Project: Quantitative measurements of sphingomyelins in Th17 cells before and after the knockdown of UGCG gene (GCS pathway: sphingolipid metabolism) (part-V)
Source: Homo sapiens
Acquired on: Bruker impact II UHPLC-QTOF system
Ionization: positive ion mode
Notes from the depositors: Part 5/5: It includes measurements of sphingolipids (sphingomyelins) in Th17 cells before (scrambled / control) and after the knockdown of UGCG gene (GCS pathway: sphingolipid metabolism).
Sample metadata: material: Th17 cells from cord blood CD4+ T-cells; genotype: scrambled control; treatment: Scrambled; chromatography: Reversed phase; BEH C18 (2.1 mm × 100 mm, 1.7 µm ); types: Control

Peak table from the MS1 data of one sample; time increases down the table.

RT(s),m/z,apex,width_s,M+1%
345,590.451,2.8e3,4,40
345,847.491,1.6e3,4,-
345,387.231,1.3e3,65,-
345,956.492,8.7e2,3,-
345,912.473,8.2e2,3,-
345,601.438,7.6e2,5,-
346,666.600,4.2e3,4,40
346,526.480,4.0e3,4,41
346,834.596,3.8e3,10,48
346,552.496,3.5e3,4,32
346,830.562,2.9e3,6,50
346,646.476,2.5e3,7,-
346,653.547,1.9e3,5,52
346,716.555,4.9e3,14,-
346,760.508,2.7e3,13,-
346,386.376,2.4e3,5,-
346,750.560,2.4e3,4,48
346,672.493,1.7e3,6,47
346,703.508,1.2e3,8,-
346,664.455,1.2e3,52,-
346,692.615,1.1e3,6,-
346,243.209,1.0e3,4,-
346,589.515,9.8e2,4,-
346,725.520,9.7e2,12,-
346,784.503,9.4e2,6,-
346,712.520,8.8e2,12,-
346,826.586,8.4e2,4,-
347,734.494,4.5e3,6,51
347,404.386,3.2e3,5,37
347,842.388,2.4e3,4,40
347,412.185,2.4e3,3,-
347,896.436,2.2e3,5,-
347,904.434,2.0e3,3,-
347,871.619,1.5e3,8,79
347,702.504,1.4e3,9,-
347,883.523,1.3e3,3,-
347,549.484,1.2e3,3,-
347,869.407,1.1e3,10,-
347,728.848,1.0e3,5,-
347,796.581,8.5e2,8,-
